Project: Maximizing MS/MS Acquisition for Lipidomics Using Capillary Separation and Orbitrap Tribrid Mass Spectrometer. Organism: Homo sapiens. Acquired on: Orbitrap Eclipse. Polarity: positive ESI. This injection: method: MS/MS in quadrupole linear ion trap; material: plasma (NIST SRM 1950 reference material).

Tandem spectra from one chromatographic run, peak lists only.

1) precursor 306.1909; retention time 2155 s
strong (>30%): 99.023
medium (5-30%): 54.979 70.993 73.094 88.115 95.040 111.024 113.133 115.100 123.051 137.064 151.134 163.932 178.845 201.204 227.170 288.275 289.218

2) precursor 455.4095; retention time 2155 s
strong (>30%): 231.094 357.831
medium (5-30%): 57.059 70.995 84.982 95.079 101.062 111.114 116.002 123.122 149.045 183.127 184.187 213.084 355.789 385.671 386.093 391.258

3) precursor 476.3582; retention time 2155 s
strong (>30%): 149.022 166.955 221.091 225.065 239.039 295.148 299.004 369.097
medium (5-30%): 72.990 91.060 226.986 281.111 312.977 355.056 381.267
weak (<5%): 117.143 284.942 313.286

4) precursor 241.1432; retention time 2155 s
strong (>30%): 54.891 56.964 69.053 70.956 83.096 95.017 97.095 109.125 121.069 184.976 199.038 223.167
medium (5-30%): 67.017 81.022 85.049 157.071 194.972 212.966

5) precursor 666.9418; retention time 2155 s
strong (>30%): 278.247 280.312 415.726 416.724 457.741 458.493 458.900 473.870 500.825 515.514 515.913 529.989 542.912 624.775 630.595 648.740
medium (5-30%): 369.266 454.322

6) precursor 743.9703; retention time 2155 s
strong (>30%): 412.761 454.784 469.732 496.825 511.847 538.923 620.814
medium (5-30%): 184.063 354.956 356.802 399.784 400.752 427.807 483.927 525.850 578.914 621.279 701.991

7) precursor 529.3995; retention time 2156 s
strong (>30%): 104.111 184.108
medium (5-30%): 86.017 511.497
weak (<5%): 103.080 184.788 346.363 452.325

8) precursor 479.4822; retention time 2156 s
strong (>30%): 142.053 149.091
medium (5-30%): 56.996 71.033 83.073 85.105 88.104 95.043 167.136 168.148 223.102 224.951 227.071 228.129 237.129 297.108 302.165 371.109

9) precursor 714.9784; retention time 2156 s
strong (>30%): 355.753 383.696 425.712 440.761 467.847 482.860 509.925 513.906 541.954 577.988 605.030
medium (5-30%): 384.157 398.774 424.786 466.882 536.943 562.925 590.961

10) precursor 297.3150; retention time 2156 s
strong (>30%): 56.990 227.036
medium (5-30%): 69.033 71.072 72.990 81.041 83.063 85.117 91.036 93.104 97.086 121.136 225.035 226.096 228.997 279.189 281.018 283.040

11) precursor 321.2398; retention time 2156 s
strong (>30%): 57.031 69.054 71.100 81.014 83.077 95.100 99.000 109.110 111.056 149.051 303.279
medium (5-30%): 85.094 107.079 122.985 135.059 137.147 162.954 205.056

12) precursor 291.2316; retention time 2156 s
strong (>30%): 56.926 94.961 104.938 121.113 123.090 135.083 197.064 273.042
medium (5-30%): 58.943 80.988 83.006 93.057 108.954 145.023 179.079 212.993 231.216 245.144

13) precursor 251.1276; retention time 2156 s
strong (>30%): 58.957
medium (5-30%): 56.918 94.996 98.914 148.959 153.036 233.102
weak (<5%): 81.098 97.023 107.072 108.935 116.948 121.113 135.013 163.100 176.981 191.068 205.094

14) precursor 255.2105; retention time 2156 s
strong (>30%): 54.944 56.968 68.998 71.000 83.022 95.031 195.110 199.137 213.120 237.217
medium (5-30%): 85.105 109.139 114.098 121.151 123.002 135.049 141.994 157.017

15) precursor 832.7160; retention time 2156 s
strong (>30%): 184.016 649.612 773.593 832.708
medium (5-30%): 146.912 627.627
weak (<5%): 184.813 341.209 489.268 601.449 650.185 773.115

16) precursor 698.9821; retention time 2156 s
strong (>30%): 149.042 166.984 221.147 222.156 225.094 239.035 240.082 294.972 295.321 296.055 299.044 300.129 369.113 370.063 634.941
medium (5-30%): 225.904 532.904 557.261

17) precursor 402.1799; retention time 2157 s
strong (>30%): 99.046 171.179 221.109 222.088 225.006 226.017 239.079 240.080 296.171
medium (5-30%): 100.053 149.009 166.952 227.095 295.112 298.984 299.761 300.164 313.938

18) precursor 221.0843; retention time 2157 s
strong (>30%): 149.001
medium (5-30%): 56.927 73.030 74.024 74.982 91.056 93.085 107.106 120.955 135.034 177.091 208.937
weak (<5%): 44.929 95.041 96.994 109.089 138.927 181.037

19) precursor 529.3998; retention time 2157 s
strong (>30%): 104.120 184.005 185.058
medium (5-30%): 86.006 258.273 369.193 453.276 512.362
weak (<5%): 71.027 99.969 133.098 249.200 308.192 383.459 389.148 421.214 484.159 513.415

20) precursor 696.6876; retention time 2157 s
strong (>30%): 555.004 678.730
medium (5-30%): 264.223 282.277 292.225 310.286 328.300 346.365 358.702 386.728 428.719 470.961 512.886 527.934 528.419 586.882 632.963 660.672

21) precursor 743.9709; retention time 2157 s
strong (>30%): 184.071 286.312
medium (5-30%): 414.821 456.802 498.804 513.711 514.049 540.874 549.826 604.577 622.818
weak (<5%): 401.831 402.744 443.805 444.742 455.798 512.756 580.873

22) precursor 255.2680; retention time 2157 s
strong (>30%): 54.947 56.983 69.019 83.039 95.049 97.041 109.024 111.009 114.022 121.071 135.058 141.958 170.963 195.119 199.218
medium (5-30%): 85.083 92.995 99.081

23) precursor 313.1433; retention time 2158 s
strong (>30%): 54.891 57.034 71.033 91.032 121.105 139.063 149.092 203.089 226.126
medium (5-30%): 69.028 92.029 93.090 111.072 150.014 159.021 185.018 187.171 225.075

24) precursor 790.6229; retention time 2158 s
strong (>30%): 184.158
medium (5-30%): 184.981 186.059
weak (<5%): 86.103 124.991 186.999 731.382

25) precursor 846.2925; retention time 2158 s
strong (>30%): 149.053 166.996 221.095 224.983 239.178 295.084 299.067 369.084
medium (5-30%): 72.970 184.085 227.026 281.134 286.118 341.383 538.568 605.625 663.671 702.269

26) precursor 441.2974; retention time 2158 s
strong (>30%): 99.052 352.135
medium (5-30%): 69.002 81.054 95.005 102.082 159.038 181.046 265.317 314.901 381.148 381.463 385.085
weak (<5%): 70.962 111.055 149.037 203.069 329.105

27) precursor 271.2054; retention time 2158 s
strong (>30%): 54.924 56.899 71.007 83.078 88.004 95.058 97.096 99.031 109.110 123.103 130.141 142.024 147.043 201.187 211.098 215.020 229.072 253.214

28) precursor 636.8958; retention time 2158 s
strong (>30%): 264.296 387.718 401.893 429.655 443.746 444.695 455.784 471.738 485.540 512.818 514.034 539.993 556.043
medium (5-30%): 385.987 472.058 486.573 619.541 621.755

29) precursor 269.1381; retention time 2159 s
strong (>30%): 56.925 71.088 99.052 100.014 158.056
medium (5-30%): 54.892 69.010 80.998 83.008 84.078 85.076 88.008 96.098 109.093 138.168 170.050 227.965 228.279

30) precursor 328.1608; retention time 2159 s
strong (>30%): 221.058 224.942 239.128
medium (5-30%): 56.914 71.105 72.900 91.060 99.064 111.099 154.063 226.982 233.998 242.986 244.089 251.074 282.255 293.156 310.141

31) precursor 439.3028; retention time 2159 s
strong (>30%): 327.071 383.149
medium (5-30%): 56.998 379.329
weak (<5%): 70.963 81.042 85.020 102.141 123.042

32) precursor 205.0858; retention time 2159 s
strong (>30%): 96.993 121.999 123.912 136.151 148.912 149.989 178.011 188.228
medium (5-30%): 83.071 88.003 95.940 107.073 117.997 121.093 134.977 165.180 175.983 191.167

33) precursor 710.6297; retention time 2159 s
strong (>30%): 437.342 551.517
medium (5-30%): 83.078 95.095 109.119 313.273 409.332 411.374 437.766 439.359 523.349 549.676 569.482 639.547
weak (<5%): 84.929 239.115 569.853 577.761

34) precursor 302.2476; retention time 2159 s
strong (>30%): 98.989
medium (5-30%): 54.939 56.989 102.116 141.059 213.120
weak (<5%): 80.996 93.082 97.020 105.131 109.034 123.087 202.160 258.033 284.067

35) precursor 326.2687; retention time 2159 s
strong (>30%): 56.952 58.922 242.073
medium (5-30%): 61.912 69.053 71.039 81.080 83.028 85.000 95.018 97.013 121.035 165.092 183.051 252.179 266.052 308.048 309.313

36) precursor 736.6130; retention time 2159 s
strong (>30%): 184.032 437.367 463.404 577.583
medium (5-30%): 83.001 185.187 213.000 228.819 229.128 265.318 369.255 449.327 495.177 549.392 551.316 607.349 658.909 663.481

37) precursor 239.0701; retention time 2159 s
strong (>30%): 56.996 73.025 91.021 221.112
medium (5-30%): 54.899 58.939 69.035 70.986 80.969 95.048 105.078 109.118 119.056 123.150 133.156 165.084 183.138 211.169

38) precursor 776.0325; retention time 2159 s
strong (>30%): 384.704 426.820 468.916 483.861 510.911 514.819 542.901 578.944 606.021 716.080
medium (5-30%): 356.749 385.092 399.759 441.796 515.906 526.888 552.936 591.969

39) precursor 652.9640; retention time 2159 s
strong (>30%): 385.721 427.842 469.743 511.875 553.994 635.754
medium (5-30%): 267.176 284.332 285.243 357.022 386.122 484.929 526.977 558.906 581.141 581.559 585.905 637.261

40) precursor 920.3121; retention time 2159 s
strong (>30%): 149.066 166.896 221.054 225.046 239.098 295.273 299.117 369.165
medium (5-30%): 91.110 226.854 281.055 294.877 298.806 313.340 354.977 652.536 776.674
weak (<5%): 827.489

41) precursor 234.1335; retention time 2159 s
strong (>30%): 82.940 111.088 155.063 173.041 217.065
medium (5-30%): 42.924 55.022 56.974 68.914 89.026 92.981 99.006 100.957 122.022 129.100 147.122 198.930 206.183

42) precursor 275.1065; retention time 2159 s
strong (>30%): 105.041 123.032 197.030 257.190
medium (5-30%): 56.891 81.045 85.048 95.033 107.129 109.097 121.047 135.108 147.092 151.118 158.936 165.010 175.116 201.152

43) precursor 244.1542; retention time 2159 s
strong (>30%): 54.968 83.059
medium (5-30%): 72.996 84.981 112.084 141.146 159.898 188.012 198.039 216.029 226.116
weak (<5%): 56.988 57.991 129.894 131.974 141.968 170.003 184.029

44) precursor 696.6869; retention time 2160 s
strong (>30%): 429.798 555.874 679.736
medium (5-30%): 95.054 239.049 329.122 471.891 477.752 486.863 513.772 514.511 528.599 531.562 547.848 587.930 634.003 638.546 641.598

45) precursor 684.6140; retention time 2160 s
strong (>30%): 383.403 411.404 439.349 467.386 518.833 551.443 552.824 684.605
medium (5-30%): 85.073 95.006 101.989 281.006 341.049 355.189 358.797 476.497 579.553 666.880

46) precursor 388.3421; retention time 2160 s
strong (>30%): 110.933 128.994 146.905
medium (5-30%): 56.959 71.030 72.942 91.040 102.111 221.024 224.081 224.994 226.163 227.063 228.110 240.119 241.070 284.976 355.220

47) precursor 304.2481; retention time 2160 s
strong (>30%): 69.002 99.072 113.021
medium (5-30%): 54.895 56.931 70.879 81.018 83.000 94.970 117.048 120.913 173.169 199.084 215.103 262.195 276.132 286.116 287.274

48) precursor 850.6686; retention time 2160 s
strong (>30%): 184.024
medium (5-30%): 86.002 185.003 668.580 792.615
weak (<5%): 124.882 148.858 186.225 368.326 452.253 459.158 477.431 551.340 552.754 563.590 668.982 682.646 733.620

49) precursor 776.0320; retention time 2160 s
strong (>30%): 384.707 427.818 469.835 484.795 511.849 543.940 579.901 606.970 716.952
medium (5-30%): 400.738 426.831 442.739 510.907 516.079 527.857 542.883 592.958 717.346

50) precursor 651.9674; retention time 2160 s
strong (>30%): 264.243 265.250 467.820 509.921 524.833 552.028
medium (5-30%): 252.241 282.224 383.866 398.698 425.673 440.754 441.201 483.117 513.873 583.909 615.625 633.738

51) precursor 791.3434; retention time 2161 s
strong (>30%): 184.035
medium (5-30%): 314.313 651.542 733.481 775.238
weak (<5%): 86.065 185.067 751.696 775.557 784.093

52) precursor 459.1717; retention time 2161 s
strong (>30%): 149.057 159.080 167.018 167.965 221.024 222.005 224.926 226.051 238.982 240.124 298.917 300.014 383.330
medium (5-30%): 73.032 91.046 149.978 295.980 370.105

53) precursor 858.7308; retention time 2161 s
strong (>30%): 184.016
medium (5-30%): 80.980 86.073 547.457 675.563 706.266 799.486
weak (<5%): 125.024 147.073 258.907 283.784 400.925 443.336 470.302 648.290 725.634 822.571 840.717

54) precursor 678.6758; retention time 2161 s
strong (>30%): 386.721 428.955 470.871 554.997 660.803
medium (5-30%): 310.221 328.285 368.441 385.221 401.678 402.844 428.490 444.534 485.962 512.904 527.804 528.115 586.934

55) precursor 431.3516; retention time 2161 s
strong (>30%): 166.989 342.953 360.746 361.112
medium (5-30%): 71.091 73.025 91.017 133.026 149.091 165.022 175.110 178.971 204.100 207.178 345.081 359.047 360.168 375.395

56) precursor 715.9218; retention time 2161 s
strong (>30%): 356.791 384.797 426.902 441.862 468.849 483.861 510.986 514.882 542.871 578.935 605.962
medium (5-30%): 399.774 400.755 425.870 495.861 563.973 564.943 592.082

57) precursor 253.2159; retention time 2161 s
strong (>30%): 57.046 81.054 97.115 98.970 109.143 122.992 140.988 197.113
medium (5-30%): 69.031 83.075 95.033 121.040 151.021 169.081 179.052 211.059 228.911 235.161

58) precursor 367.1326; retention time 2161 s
strong (>30%): 101.066 197.039 197.924
medium (5-30%): 56.978 58.926 68.987 85.023 102.113 111.060 223.169 244.118 244.856 264.053 312.036 350.112 350.430 353.172 353.672

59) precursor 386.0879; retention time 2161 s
strong (>30%): 225.055 226.017 239.035 245.019 262.936 300.068 357.995
medium (5-30%): 73.076 90.997 99.037 148.982 150.027 166.940 218.963 221.142 222.011 239.929 240.231

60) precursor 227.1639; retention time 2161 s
strong (>30%): 54.951 83.087
medium (5-30%): 72.984
weak (<5%): 57.020 69.036 100.092 209.089

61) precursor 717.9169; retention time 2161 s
strong (>30%): 184.168 387.654 471.989 496.960 513.952 581.960 608.946
medium (5-30%): 384.733 386.726 428.706 429.764 444.665 485.676 486.974 538.760 567.112 594.906 658.722

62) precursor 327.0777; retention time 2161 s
strong (>30%): 98.979 221.037 224.880 239.084
medium (5-30%): 69.067 71.996 72.945 83.103 91.079 121.001 154.043 171.983 225.280 230.005 234.129 250.843 293.134 310.266

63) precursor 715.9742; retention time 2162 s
strong (>30%): 356.764 384.813 399.703 426.745 441.811 468.715 469.057 483.857 511.028 514.831 542.870 578.933 606.017
medium (5-30%): 400.794 515.861 521.833 563.911 591.972

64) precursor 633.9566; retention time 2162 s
strong (>30%): 264.226 265.233 551.999
medium (5-30%): 252.246 282.284 355.702 384.007 384.932 398.788 399.699 425.871 426.831 439.830 440.957 467.871 482.830 509.924 524.879

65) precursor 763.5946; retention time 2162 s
strong (>30%): 184.148
medium (5-30%): 185.097 185.985 286.233 576.536
weak (<5%): 86.102 125.063 186.979 575.499 745.577 746.251

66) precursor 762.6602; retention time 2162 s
strong (>30%): 184.061
medium (5-30%): 185.049 186.132
weak (<5%): 125.010 465.340 489.448 575.535

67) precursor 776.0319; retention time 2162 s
strong (>30%): 471.813 513.971 517.726 546.100 719.058
medium (5-30%): 427.891 428.887 429.859 445.020 485.948 486.777 498.991 512.832 513.272 524.848 545.728 582.035 609.091

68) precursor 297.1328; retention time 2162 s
strong (>30%): 225.074 227.066
medium (5-30%): 56.946 68.966 71.052 72.980 74.964 81.047 91.104 93.087 97.037 107.022 122.992 226.100 228.984 279.220 281.018 282.997

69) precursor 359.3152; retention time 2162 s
strong (>30%): 98.972 99.977
medium (5-30%): 54.919 56.901 73.041 83.081 95.075 270.033 341.065
weak (<5%): 71.067 80.942 91.065 97.059 121.012 226.103 237.883 269.038 341.408

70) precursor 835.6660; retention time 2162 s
strong (>30%): 184.081 652.645 776.606
medium (5-30%): 85.992 185.020
weak (<5%): 146.919

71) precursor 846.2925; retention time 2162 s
strong (>30%): 183.972 221.036 225.045 239.069 298.987
medium (5-30%): 86.091 149.005 166.926 226.100 227.030 240.186 240.795 297.369 300.014 300.977 357.098 369.144 371.002

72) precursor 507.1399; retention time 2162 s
strong (>30%): 122.985 124.039 381.888
medium (5-30%): 184.171 330.138 353.715 354.054 382.255 383.039 411.286 412.069 423.833 424.717 448.348 450.450 454.963 481.701 490.257

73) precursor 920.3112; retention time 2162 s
strong (>30%): 221.154 222.112 224.946 225.921 227.052 239.088 240.013 299.126 301.103
medium (5-30%): 242.094 283.046 295.139 296.018 297.072 298.737 300.065 371.067 514.319

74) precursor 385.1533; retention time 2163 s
strong (>30%): 73.028 91.106 148.944 167.036 223.112 225.027 226.008 226.895 227.239 239.039 241.055 299.069 358.665
medium (5-30%): 221.054 229.008 296.997 300.915 369.094
